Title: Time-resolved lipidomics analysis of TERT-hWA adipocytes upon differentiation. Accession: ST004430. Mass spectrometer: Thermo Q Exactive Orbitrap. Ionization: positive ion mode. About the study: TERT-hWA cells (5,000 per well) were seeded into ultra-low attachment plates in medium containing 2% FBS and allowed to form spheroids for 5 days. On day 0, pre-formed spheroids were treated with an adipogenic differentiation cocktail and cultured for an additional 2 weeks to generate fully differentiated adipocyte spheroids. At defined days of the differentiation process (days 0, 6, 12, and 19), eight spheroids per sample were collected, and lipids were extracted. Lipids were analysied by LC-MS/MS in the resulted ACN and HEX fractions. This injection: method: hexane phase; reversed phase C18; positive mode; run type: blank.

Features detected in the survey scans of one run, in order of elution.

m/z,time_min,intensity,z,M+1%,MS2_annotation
374.063,1.00,4.6e5,-,-,
348.326,1.00,3.1e5,-,-,
331.002,1.00,2.1e5,-,-,
360.088,1.00,2.0e5,-,-,
318.191,1.09,1.0e6,1,17,C15H28NO6+
354.285,1.32,1.9e6,1,19,C17H40NO6+
372.136,1.32,2.4e5,1,23,
356.243,1.36,2.6e5,-,-,C19H34NO5+
323.222,1.36,2.3e5,-,-,
348.238,1.41,5.7e6,1,19,
320.207,1.41,5.3e6,1,15,
325.162,1.41,4.3e5,-,-,
266.212,1.45,2.9e5,-,-,
294.207,1.49,6.4e6,1,18,C17H28NO3+
322.238,1.49,6.2e6,1,20,
277.180,1.49,3.9e5,-,-,
384.275,1.49,2.7e5,1,28,
388.212,1.49,2.2e5,-,-,
382.259,1.54,3.0e5,-,-,
339.217,1.54,2.8e5,-,-,
267.196,1.59,2.9e6,1,18,
312.254,1.59,1.4e6,1,18,
358.202,1.63,8.1e6,1,22,
313.144,1.63,3.9e6,1,20,
335.126,1.63,6.9e5,1,17,
267.172,1.81,3.1e6,1,13,
312.230,1.81,1.2e6,1,13,
463.343,1.81,2.7e5,2,50,
279.159,1.85,1.4e7,1,17,C16H23O4+
324.217,1.85,1.1e7,1,19,C18H30NO4+
301.141,1.85,3.4e6,1,16,
406.280,1.85,1.3e6,1,23,
441.330,1.85,3.6e5,2,45,
304.264,1.85,3.6e5,-,-,C20H34NO+
361.222,1.85,3.3e5,1,15,
419.317,1.85,3.0e5,2,45,
378.249,1.85,3.0e5,1,20,
383.204,1.85,2.6e5,-,-,
317.115,1.85,2.5e5,-,-,
399.251,1.89,6.6e5,1,20,
259.191,1.89,5.2e5,1,18,
304.249,1.89,4.4e5,-,-,
444.309,1.89,2.9e5,-,-,
273.185,1.89,2.5e5,1,18,
820.600,1.89,2.5e5,1,44,
776.574,1.94,4.5e5,1,45,
732.548,1.99,6.8e5,1,42,
688.521,2.03,9.7e5,1,36,
526.396,2.03,2.3e5,1,29,C26H56NO9+
644.495,2.07,1.4e6,1,33,C32H70NO11+
600.469,2.12,1.8e6,1,33,
482.369,2.12,2.8e5,1,24,C24H52NO8+
556.442,2.16,2.3e6,1,31,
438.343,2.16,3.2e5,1,24,C22H48NO7+
634.453,2.21,2.8e5,1,39,
394.317,2.21,2.7e5,1,25,
512.416,2.25,2.7e6,1,29,C26H58NO8+
590.427,2.25,5.6e5,1,32,
468.390,2.30,3.1e6,1,27,
546.401,2.30,1.1e6,1,31,C29H56NO8+
448.291,2.30,1.0e6,1,23,
403.233,2.30,5.0e5,-,-,
425.215,2.30,2.2e5,-,-,
424.364,2.39,3.2e6,1,25,
502.374,2.39,2.4e6,1,29,
452.395,2.39,3.2e5,1,27,
458.348,2.43,2.8e6,1,27,
380.337,2.43,2.5e6,1,22,
486.379,2.43,4.8e5,1,29,
408.369,2.47,6.1e5,1,27,
363.311,2.47,3.2e5,1,21,C20H43O5+
332.280,2.47,2.0e5,1,17,
414.322,2.52,2.6e6,1,25,
336.311,2.52,1.5e6,1,20,
364.342,2.52,8.1e5,1,20,
442.353,2.52,8.0e5,1,27,C25H48NO5+
319.284,2.52,3.1e5,1,20,
304.248,2.52,2.8e5,1,18,
368.280,2.52,2.4e5,1,26,
340.248,2.52,2.2e5,1,19,
370.295,2.56,1.5e6,1,21,C21H40NO4+
398.327,2.56,9.6e5,1,25,
320.316,2.61,4.9e5,1,20,
496.385,2.61,2.2e5,1,26,
343.203,2.65,1.9e6,1,20,C18H32O4P+
388.261,2.65,1.5e6,1,22,
354.300,2.65,2.5e5,1,26,
452.358,2.74,2.6e5,1,22,
600.469,2.79,2.4e5,1,38,
556.443,2.83,3.4e5,1,29,C28H62NO9+
408.332,2.83,2.9e5,1,22,
408.230,2.88,3.5e5,1,28,
512.416,2.92,4.9e5,1,31,C26H58NO8+
388.270,2.92,2.1e5,-,-,
468.390,3.01,6.2e5,1,30,C24H54NO7+
364.306,3.01,2.9e5,1,22,
430.317,3.01,2.0e5,-,-,
414.322,3.06,3.3e5,1,24,
424.364,3.10,7.7e5,1,22,
508.189,3.15,2.9e5,1,43,
560.416,3.15,2.5e5,1,36,
380.337,3.19,8.0e5,1,22,
334.332,3.19,3.7e5,1,20,
336.311,3.28,7.9e5,1,21,
364.342,3.28,4.2e5,1,22,
516.390,3.28,3.6e5,1,32,
319.285,3.28,2.8e5,1,16,
289.274,3.28,2.5e5,1,19,
275.258,3.37,4.9e5,1,18,
306.301,3.37,2.8e5,-,-,
320.316,3.42,5.3e5,1,20,
292.285,3.42,4.5e5,1,16,
315.232,3.46,3.0e6,1,22,
472.364,3.46,3.6e5,1,29,
420.332,3.46,2.4e5,-,-,
492.333,3.50,2.3e5,1,26,
360.311,3.59,1.2e6,1,22,
315.253,3.59,7.1e5,1,20,Dibutyl sebacate; C18H34O4 [M+H]+
332.280,3.59,4.1e5,1,19,
337.235,3.59,2.6e5,-,-,
428.338,3.63,3.3e5,1,26,
432.332,3.90,6.7e6,1,25,
404.301,3.90,5.4e6,1,24,C21H42NO6+
409.256,3.90,2.3e6,1,20,
425.230,3.90,8.3e5,1,25,
271.191,3.90,4.2e5,-,-,C15H27O4+
384.311,3.90,2.1e5,-,-,
367.227,3.99,1.0e7,1,27,C24H31O3+
374.269,4.03,1.5e6,1,24,C23H36NO3+
402.301,4.03,1.2e6,1,23,
540.448,4.12,2.9e5,1,29,C28H62NO8+
412.285,4.17,5.8e6,1,29,
389.209,4.17,1.1e6,1,30,
384.254,4.17,1.1e6,1,25,C24H34NO3+
430.236,4.17,3.0e5,1,28,
405.183,4.17,2.4e5,1,24,
496.421,4.21,3.5e5,1,30,C26H58NO7+
582.208,4.21,2.4e5,1,52,
554.177,4.26,4.9e5,1,50,
341.248,4.31,2.3e5,-,-,
452.395,4.35,4.5e5,1,25,
408.369,4.44,5.6e5,1,24,
504.324,4.48,3.4e5,-,-,
355.227,4.48,2.6e5,-,-,
425.305,4.53,3.2e5,1,27,
364.342,4.57,4.7e5,1,24,
392.374,4.57,2.0e5,1,19,
431.385,4.66,3.5e5,-,-,
408.310,4.66,2.2e5,-,-,
348.347,4.70,2.4e5,1,23,
303.290,4.70,2.1e5,1,16,C18H39O3+
353.248,4.75,3.4e5,1,29,
374.222,4.75,3.2e5,1,26,
352.240,4.75,3.0e5,-,-,
472.379,4.84,2.0e5,1,34,
902.396,4.88,5.0e5,1,54,
930.427,4.88,3.4e5,1,68,
431.385,5.02,4.2e5,1,22,
425.305,5.02,2.0e5,-,-,
421.274,5.15,3.4e5,1,25,
411.290,5.15,2.5e5,-,-,
448.321,5.20,1.1e6,1,36,
317.305,5.20,3.4e5,1,21,C19H41O3+
362.363,5.20,2.1e5,1,21,
628.195,5.24,7.3e5,1,50,
527.374,5.24,3.9e5,1,37,C33H51O5+
572.432,5.24,3.6e5,-,-,
472.379,5.29,2.0e5,-,-,
284.295,5.38,2.1e6,1,18,
634.447,5.38,1.3e6,1,44,
571.379,5.38,6.6e5,1,41,
606.416,5.38,4.3e5,-,-,
399.290,5.38,3.9e5,-,-,
444.347,5.38,3.3e5,-,-,
611.371,5.38,3.3e5,-,-,
436.342,5.56,2.3e7,1,29,
391.285,5.56,2.2e7,1,26,
413.267,5.56,1.1e7,1,27,
429.241,5.56,2.7e6,1,25,
803.544,5.56,8.3e5,1,49,
454.293,5.56,4.9e5,1,28,
422.327,5.56,4.3e5,1,24,C25H44NO4+
492.405,5.56,4.2e5,1,33,
310.311,5.60,3.4e5,1,20,
545.340,5.69,3.3e5,-,-,
562.366,5.69,3.0e5,-,-,
416.374,5.74,2.9e7,1,28,
371.316,5.74,2.8e7,1,24,Di(2-ethylhexyl) adipate; C22H42O4 [M+H]+
393.298,5.74,1.8e7,1,24,
388.342,5.74,1.2e7,1,23,C22H42O4 [M+NH4]+
409.272,5.74,2.3e6,1,24,
783.575,5.74,9.2e5,1,54,
259.191,5.74,6.4e5,1,17,
402.358,5.74,6.2e5,1,21,
472.436,5.74,3.1e5,-,-,
444.405,5.74,2.8e5,-,-,
430.390,5.74,2.0e5,-,-,
458.420,5.74,2.0e5,-,-,
470.363,5.78,5.8e5,1,36,
425.305,5.78,5.8e5,1,27,
442.332,5.78,5.2e5,1,30,
336.326,5.78,2.7e5,-,-,
590.397,5.83,5.1e5,1,39,
368.235,5.92,3.6e5,1,27,
504.361,5.96,4.2e6,1,34,
476.329,5.96,2.5e6,1,31,
481.285,5.96,6.6e5,1,31,
478.178,5.96,2.8e5,1,38,
560.423,5.96,2.4e5,-,-,
459.303,6.01,8.0e5,1,32,
497.259,6.01,2.2e5,1,32,
338.342,6.05,3.7e5,1,22,
538.145,6.10,3.0e5,1,47,
702.214,6.14,6.4e5,1,63,
983.566,6.19,2.5e5,1,59,
419.316,6.32,1.7e6,1,28,
464.374,6.37,2.0e6,1,31,
441.298,6.37,1.3e6,1,30,
457.272,6.41,3.8e5,1,28,
368.425,6.41,2.1e5,1,34,
548.387,6.50,5.6e6,1,34,
503.329,6.50,3.8e6,1,32,
520.356,6.50,2.2e6,1,34,
442.332,6.50,2.0e6,1,32,
470.364,6.50,1.6e6,1,32,
425.305,6.50,1.2e6,1,31,
525.311,6.50,7.2e5,1,32,
604.450,6.50,4.6e5,1,44,
450.337,6.50,4.1e5,1,31,
472.319,6.50,2.4e5,1,41,
590.434,6.50,2.2e5,-,-,
604.400,6.54,3.9e5,-,-,
632.431,6.54,2.0e5,-,-,
634.447,6.59,3.6e5,1,45,
312.326,6.72,1.1e6,1,23,
338.342,6.81,2.4e7,1,23,
675.677,6.81,2.1e6,1,47,C44H87N2O2+
478.390,6.81,1.9e6,1,32,
360.324,6.81,1.9e6,1,21,
433.332,6.81,1.7e6,1,30,
455.314,6.81,1.6e6,1,29,
383.400,6.81,6.1e5,1,26,
355.368,6.81,4.8e5,1,21,
697.659,6.81,2.6e5,-,-,C44H86N2NaO2+
376.298,6.81,2.2e5,1,28,
618.452,6.86,3.3e5,1,44,
914.432,6.90,4.8e5,1,54,
573.395,6.90,4.3e5,1,44,
891.356,6.90,2.5e5,-,-,
471.288,6.94,2.4e5,1,33,
612.164,7.04,3.0e5,1,53,
552.197,7.08,6.1e5,1,49,
776.233,7.08,4.3e5,1,75,
647.423,7.12,6.3e5,1,43,
710.491,7.12,4.7e5,1,52,
358.251,7.21,2.4e5,-,-,
534.395,7.30,4.4e5,1,42,
510.356,7.30,2.4e5,1,44,
447.347,7.35,1.7e7,1,32,
492.405,7.35,1.6e7,1,34,C30H54NO4+
469.329,7.35,1.3e7,1,30,
485.303,7.35,2.9e6,1,31,
915.669,7.35,1.3e6,1,60,
534.452,7.35,2.9e5,-,-,
616.437,7.44,9.3e5,1,45,
571.379,7.44,4.7e5,1,38,
525.300,7.44,4.6e5,1,41,
515.316,7.44,4.4e5,-,-,
593.361,7.44,2.6e5,-,-,
472.437,7.53,2.7e5,1,34,
444.405,7.57,2.1e5,1,29,
548.468,7.62,4.6e5,1,37,
520.437,7.62,3.1e5,-,-,
929.684,7.66,2.2e5,1,62,
425.363,7.71,6.4e5,1,32,
461.363,7.75,2.2e6,1,33,
506.421,7.75,2.1e6,1,34,C31H56NO4+
470.421,7.75,5.8e5,1,30,
483.345,7.80,2.0e6,1,31,
499.319,7.80,5.5e5,1,28,
432.301,7.89,3.1e5,-,-,
513.301,7.94,2.1e5,-,-,
850.252,8.07,3.3e5,1,70,
516.427,8.07,2.7e5,1,34,C29H54O6 [M+NH4]+
694.461,8.07,2.6e5,1,49,
521.382,8.07,2.1e5,1,31,C29H54O6 [M+Na]+
722.492,8.07,2.0e5,-,-,
544.458,8.07,2.0e5,1,29,
366.374,8.16,4.7e5,1,24,
490.393,8.16,2.6e5,1,26,
467.317,8.16,2.1e5,1,29,
686.183,8.16,2.1e5,1,68,
626.217,8.20,7.2e5,1,55,
553.391,8.38,7.0e5,1,35,
531.409,8.38,5.7e5,1,31,
576.467,8.38,2.9e5,1,35,
547.379,8.38,2.3e5,1,41,
569.385,8.42,2.1e5,1,29,
722.528,8.56,6.8e5,1,53,
677.470,8.56,5.7e5,1,51,
1194.821,8.65,2.4e5,1,97,
924.272,9.06,2.2e5,1,90,
652.450,9.10,2.8e5,1,46,
631.497,9.20,2.1e5,1,41,
547.400,9.33,4.0e6,1,35,
569.382,9.33,2.8e6,1,36,
616.437,9.33,2.6e6,1,45,
592.458,9.33,1.8e6,1,39,
585.356,9.33,7.4e5,1,38,
588.405,9.33,6.6e5,1,43,
609.335,9.33,4.9e5,1,43,
593.361,9.33,4.8e5,1,40,
738.523,9.33,4.0e5,1,49,
647.423,9.33,2.8e5,1,48,
610.408,9.33,2.3e5,-,-,
544.458,9.33,2.0e5,1,33,C31H58O6 [M+NH4]+
700.235,9.42,3.8e5,1,66,
536.166,9.51,2.4e6,1,50,
255.059,9.51,2.2e5,-,-,
525.301,9.78,2.1e5,1,42,
514.309,10.00,1.1e6,1,38,
1070.652,10.00,3.5e5,1,76,
1047.576,10.00,2.1e5,1,77,
509.505,10.18,4.8e5,1,32,C32H65N2O2+
554.563,10.18,2.3e5,1,40,
531.487,10.18,2.3e5,1,36,
571.379,10.23,1.1e6,1,42,
616.437,10.23,6.6e5,1,46,
588.406,10.23,3.3e5,1,37,
383.205,10.28,2.2e5,1,21,
658.520,10.32,1.3e6,1,49,
630.489,10.32,5.8e5,1,42,
393.316,10.32,4.0e5,1,34,
553.424,10.32,2.9e5,1,34,
635.445,10.32,2.2e5,1,46,
531.442,10.36,2.3e5,1,36,
513.371,10.41,9.3e5,1,32,
335.126,10.41,3.2e5,-,-,
492.442,10.41,2.3e5,1,33,C31H58NO3+
497.397,10.41,2.2e5,1,45,
301.141,10.46,6.4e5,-,-,
582.510,10.54,3.3e5,-,-,DG 32:2; C35H64O5 [M+NH4]+
608.526,10.54,3.2e5,1,46,
585.449,10.54,2.5e5,-,-,
563.467,10.59,7.7e5,1,34,C35H63O5+
704.413,10.59,2.3e5,-,-,
580.494,10.59,2.1e5,1,40,
663.454,10.63,1.5e8,1,46,Tris(2;4-di-tert-butylphenyl)phosphate; C42H63O4P [M+H]+
680.480,10.63,1.3e8,1,47,
708.511,10.63,6.2e7,1,51,
685.435,10.63,2.1e7,1,48,
764.574,10.63,1.5e7,1,51,
723.510,10.63,6.5e6,1,49,
750.558,10.63,5.5e6,1,56,
701.409,10.63,4.6e6,1,45,
736.542,10.63,3.4e6,1,52,
694.496,10.63,2.5e6,1,46,
778.590,10.63,1.1e6,1,60,
753.423,10.63,6.7e5,1,51,
824.522,10.63,5.9e5,1,62,
792.606,10.63,5.2e5,1,47,
796.563,10.63,2.6e5,1,48,
821.410,10.63,2.4e5,-,-,
819.531,10.63,2.3e5,1,67,
784.525,10.63,2.3e5,1,55,
726.462,10.68,2.0e6,1,43,
722.527,10.68,1.0e6,-,-,
663.501,10.68,5.9e5,-,-,
750.523,10.68,4.8e5,1,60,
745.491,10.68,3.1e5,1,63,
743.391,10.68,2.1e5,-,-,
610.184,10.77,8.1e6,1,57,
1075.713,10.77,2.0e5,1,77,
629.457,10.90,4.2e5,1,44,
731.468,11.04,4.4e5,1,47,
550.218,11.04,2.1e5,1,49,
537.396,11.08,3.7e5,1,34,
532.440,11.08,2.1e5,-,-,
504.361,11.13,2.2e5,-,-,
372.066,11.17,2.0e5,-,-,
436.343,11.22,1.2e6,1,30,C26H46NO4+
520.474,11.35,2.5e5,1,42,
541.403,11.35,2.0e5,1,33,
324.217,11.53,6.7e5,-,-,C18H30NO4+
634.541,11.57,2.5e5,1,42,
715.473,11.57,2.4e5,1,53,
537.536,11.71,1.4e7,1,38,
582.594,11.71,5.8e6,1,40,
638.656,11.71,7.5e5,1,46,
575.492,11.71,6.9e5,1,38,
568.578,11.71,2.2e5,1,34,
559.518,11.75,7.1e6,1,37,
624.641,11.75,2.7e5,1,49,
684.203,11.84,9.9e6,1,64,
632.504,11.84,1.8e6,1,47,
660.536,11.84,1.0e6,1,49,
653.433,11.84,9.2e5,1,44,
637.459,11.84,3.7e5,1,42,
615.498,11.89,2.2e5,1,44,
722.515,11.94,1.7e6,1,54,
